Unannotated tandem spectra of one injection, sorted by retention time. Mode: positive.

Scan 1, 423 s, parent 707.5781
质荷比 | 相对强度
----- | -----
99.0782 | 5
115.0728 | 5
115.1096 | 7
117.0913 | 18
125.0950 | 8
137.1058 | 7
173.1522 | 6
174.1533 | 5
175.1310 | 5
187.1479 | 6
195.1501 | 9
199.1311 | 7
233.1695 | 13
253.0504 | 5
273.1870 | 5
285.2701 | 5
302.2143 | 6
309.2390 | 5
309.2822 | 5
351.2439 | 6
365.1358 | 87
366.1469 | 22
400.2744 | 5
407.3145 | 6
423.3597 | 6
429.4021 | 6
435.3226 | 5
445.2779 | 7
467.3273 | 6
621.4180 | 7
654.3075 | 6
657.5123 | 5
664.1998 | 5
668.5327 | 5
701.5115 | 7
707.5845 | 100

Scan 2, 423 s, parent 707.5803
质荷比 | 相对强度
----- | -----
115.0716 | 5
117.0866 | 10
136.1196 | 3
175.1343 | 8
195.1490 | 4
233.1893 | 4
235.1615 | 5
251.8894 | 3
255.2297 | 5
263.1246 | 3
270.8314 | 4
283.1938 | 3
283.2628 | 3
289.2002 | 3
309.2960 | 4
314.2023 | 3
328.2891 | 4
335.9101 | 3
341.2445 | 4
344.2353 | 4
353.1865 | 4
361.1946 | 4
365.1378 | 39
366.1375 | 7
371.2339 | 3
389.2486 | 4
393.2237 | 3
411.3691 | 3
415.2391 | 4
421.9458 | 4
441.6701 | 4
475.4954 | 4
561.3796 | 4
649.2922 | 3
705.1948 | 4
707.5764 | 100

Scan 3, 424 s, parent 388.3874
质荷比 | 相对强度
----- | -----
84.0402 | 9
95.0814 | 6
149.0277 | 5
175.9951 | 6
189.9941 | 6
293.2045 | 7
296.2654 | 8
296.3315 | 100
297.3279 | 16
315.9376 | 4
322.0811 | 7
327.2717 | 7
328.2968 | 10
358.9819 | 8
359.1900 | 5
372.2173 | 5
379.8295 | 5
385.1877 | 7
385.9128 | 5
386.2984 | 9

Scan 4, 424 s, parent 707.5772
质荷比 | 相对强度
----- | -----
87.0495 | 2
97.0663 | 4
99.0832 | 3
108.0813 | 10
117.0654 | 3
117.0930 | 6
145.1151 | 3
157.1223 | 3
166.1260 | 5
175.1328 | 7
203.1288 | 3
233.1772 | 5
234.1803 | 3
244.1617 | 6
284.2670 | 2
291.2216 | 3
301.0073 | 2
362.9443 | 3
364.2500 | 2
365.1351 | 33
365.2685 | 3
366.1245 | 5
367.1463 | 3
409.3824 | 3
431.2974 | 3
438.2829 | 4
447.2905 | 4
451.2990 | 3
496.8371 | 3
531.8156 | 2
611.3883 | 2
704.5793 | 3
705.4458 | 3
705.5385 | 5
707.5815 | 100

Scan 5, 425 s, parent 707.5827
质荷比 | 相对强度
----- | -----
79.0596 | 3
101.0943 | 4
117.0889 | 15
137.1054 | 4
157.0998 | 6
159.1364 | 4
173.1506 | 5
175.1346 | 3
186.1293 | 4
195.7998 | 3
204.1536 | 3
229.1530 | 4
233.1759 | 11
237.0971 | 3
241.1770 | 3
244.1724 | 3
255.2277 | 4
261.2097 | 4
273.1964 | 4
284.2645 | 3
309.2817 | 3
365.1368 | 43
366.1375 | 10
367.1435 | 3
388.2436 | 3
410.3054 | 3
467.3138 | 4
482.8700 | 4
497.3416 | 5
505.3363 | 4
535.3796 | 5
564.3843 | 5
685.1685 | 4
704.6357 | 6
705.3753 | 3
707.5776 | 100

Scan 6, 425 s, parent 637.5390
质荷比 | 相对强度
----- | -----
89.0557 | 5
99.0756 | 8
117.0887 | 5
132.1108 | 4
155.1037 | 6
158.9817 | 7
181.0587 | 4
195.0988 | 6
197.0804 | 5
217.1600 | 4
221.2379 | 4
237.1096 | 4
275.2169 | 4
283.2590 | 5
295.2211 | 6
312.3117 | 5
325.1082 | 7
325.1916 | 4
326.0675 | 4
333.2093 | 5
337.1026 | 4
365.1452 | 7
405.2979 | 4
407.3218 | 6
471.8831 | 6
484.3553 | 4
551.3179 | 7
561.3554 | 7
579.3408 | 4
613.9349 | 6
616.2281 | 4
634.4852 | 6
635.4675 | 7
635.5412 | 9
635.6729 | 5
637.5369 | 100

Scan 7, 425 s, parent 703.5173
质荷比 | 相对强度
----- | -----
81.0633 | 19
87.0391 | 12
108.0825 | 13
113.1307 | 14
117.0872 | 44
137.1030 | 24
166.1231 | 19
175.1292 | 36
195.1161 | 17
204.1535 | 13
233.1783 | 33
244.1721 | 25
252.1894 | 13
255.2307 | 16
271.2555 | 19
283.2484 | 21
283.2734 | 12
285.2656 | 12
309.2857 | 51
331.2183 | 18
337.1076 | 16
365.1374 | 100
387.2635 | 17
397.3787 | 13
405.2903 | 23
409.2764 | 13
429.2820 | 13
438.2858 | 19
510.9326 | 14
575.0254 | 13
614.2236 | 18
675.9729 | 18
698.4344 | 14
699.6226 | 14
701.4941 | 18
701.5655 | 13

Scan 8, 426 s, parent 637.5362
质荷比 | 相对强度
----- | -----
109.1026 | 4
131.0774 | 4
139.0800 | 4
149.0941 | 6
158.9825 | 4
159.9976 | 4
171.1018 | 4
191.0205 | 4
197.0457 | 4
201.1139 | 4
215.0199 | 4
227.1957 | 8
309.2980 | 4
325.2052 | 7
327.1537 | 4
327.2300 | 4
337.1066 | 4
338.1154 | 7
338.2844 | 4
341.2281 | 4
373.0410 | 4
412.3616 | 4
414.3904 | 5
423.3803 | 4
432.2143 | 4
433.7634 | 4
479.3567 | 4
536.5082 | 6
566.9175 | 4
595.1760 | 4
615.0298 | 6
621.1520 | 4
621.3892 | 5
622.6170 | 5
635.5174 | 4
637.5370 | 100

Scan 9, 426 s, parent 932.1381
质荷比 | 相对强度
----- | -----
101.0549 | 9
135.1161 | 9
139.0721 | 8
158.1227 | 10
158.9837 | 7
180.9617 | 8
199.1318 | 7
233.1719 | 7
244.1703 | 16
272.1868 | 11
282.2041 | 11
283.2624 | 7
294.2116 | 17
302.2138 | 9
355.0727 | 8
361.2626 | 9
374.2476 | 8
390.9425 | 6
407.7268 | 9
438.7815 | 7
469.0219 | 6
482.3354 | 7
519.1420 | 8
581.4214 | 7
621.4251 | 18
649.3012 | 7
662.4452 | 7
678.3813 | 7
737.5240 | 7
780.5978 | 7
795.5191 | 9
806.5601 | 7
908.6321 | 7
929.6648 | 37
930.6337 | 50
932.1424 | 100

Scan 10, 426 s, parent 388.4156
质荷比 | 相对强度
----- | -----
91.0468 | 6
129.1354 | 12
137.0939 | 5
144.0650 | 5
149.0272 | 11
174.9940 | 8
207.1677 | 7
227.0836 | 7
237.1090 | 7
239.2365 | 9
286.0753 | 9
296.3322 | 100
297.3330 | 27
299.0724 | 6
305.0530 | 8
314.0722 | 6
315.3138 | 6
317.7283 | 11
335.3080 | 8
341.1468 | 5
353.1923 | 6
363.3043 | 6
386.3353 | 12
386.7497 | 6

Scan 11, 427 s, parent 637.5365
质荷比 | 相对强度
----- | -----
77.0578 | 3
186.1262 | 3
211.2362 | 3
217.1035 | 6
219.1375 | 2
253.1513 | 2
261.1400 | 2
279.1875 | 3
293.1509 | 2
293.1884 | 2
303.1925 | 3
319.1799 | 2
321.1677 | 2
325.1957 | 6
337.1083 | 5
347.1431 | 2
353.1733 | 2
354.2847 | 2
397.1194 | 3
405.3297 | 2
411.3806 | 3
443.4864 | 2
444.2306 | 2
448.4505 | 2
465.3261 | 3
475.2776 | 2
534.1626 | 3
541.3442 | 2
562.0065 | 2
614.9675 | 2
621.1935 | 3
634.4607 | 2
634.9606 | 2
635.4897 | 3
635.6058 | 4
637.5390 | 100

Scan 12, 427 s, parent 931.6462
质荷比 | 相对强度
----- | -----
101.0913 | 6
175.0583 | 4
186.1237 | 6
206.1398 | 4
217.1701 | 4
231.1590 | 4
242.0777 | 4
244.1554 | 7
291.2025 | 4
301.0645 | 4
309.2806 | 4
331.7228 | 5
402.1662 | 4
411.3635 | 4
446.8057 | 4
447.2360 | 4
447.2828 | 4
460.2210 | 4
503.3119 | 4
521.3615 | 4
528.2670 | 4
603.4776 | 4
686.2708 | 5
763.3796 | 4
769.6834 | 4
796.5660 | 4
803.0047 | 4
890.9470 | 4
919.6570 | 7
927.6548 | 8
928.1740 | 5
928.2819 | 6
928.7263 | 6
929.1679 | 11
929.6648 | 10
931.6381 | 100

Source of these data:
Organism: Homo sapiens
MS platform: maXis
Sample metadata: clinical group: healthy; material: skin
Study: DrugMetabolism
